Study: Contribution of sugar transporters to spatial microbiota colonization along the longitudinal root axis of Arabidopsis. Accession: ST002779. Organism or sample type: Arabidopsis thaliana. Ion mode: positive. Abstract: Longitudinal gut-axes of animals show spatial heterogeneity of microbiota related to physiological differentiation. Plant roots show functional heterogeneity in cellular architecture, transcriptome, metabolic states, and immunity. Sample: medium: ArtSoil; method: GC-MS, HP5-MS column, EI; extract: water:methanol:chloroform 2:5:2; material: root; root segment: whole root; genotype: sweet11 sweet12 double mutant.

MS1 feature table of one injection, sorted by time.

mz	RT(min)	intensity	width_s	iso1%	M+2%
281.0	9.81	2.8e3	2	30	23
355.0	9.82	2.0e3	2	38	27
266.9	9.82	1.5e3	2	-	-
222.0	9.82	1.3e3	2	-	-
117.0	9.82	8.1e3	2	16	-
306.1	9.82	3.1e3	2	33	-
234.1	9.82	2.0e3	1	-	-
233.0	9.82	1.4e3	2	-	-
116.0	9.82	1.3e3	2	-	-
219.1	9.83	1.8e3	2	-	-
185.0	9.83	1.3e3	2	-	-
145.1	9.83	1.1e4	2	-	-
111.1	9.83	4.5e3	1	16	-
146.1	9.83	2.3e3	2	-	-
303.0	9.83	1.5e3	1	-	-
275.1	9.83	1.3e3	1	-	-
143.0	9.84	2.3e3	3	-	-
217.1	9.87	2.1e3	4	-	-
204.0	9.90	3.4e3	2	-	-
146.1	9.90	1.9e3	2	-	-
186.0	9.90	1.7e3	2	-	-
129.0	9.90	1.0e4	2	-	-
131.0	9.90	9.4e3	2	-	-
293.1	9.90	8.0e3	2	-	-
133.0	9.90	7.4e3	2	-	-
202.1	9.90	7.3e3	1	-	-
132.0	9.90	5.0e3	2	-	-
102.0	9.90	4.2e3	2	-	-
86.1	9.90	3.4e3	2	-	-
191.0	9.90	3.1e3	1	19	-
294.1	9.90	2.8e3	1	22	-
230.0	9.90	2.6e3	2	-	-
321.1	9.90	2.3e3	1	-	-
174.0	9.90	1.6e3	2	-	-
205.0	9.90	1.3e3	2	-	-
100.1	9.90	1.0e4	2	-	-
130.1	9.90	8.6e3	2	-	-
203.1	9.90	8.1e3	2	-	-
320.1	9.90	6.1e3	1	-	-
114.1	9.90	3.3e3	2	-	-
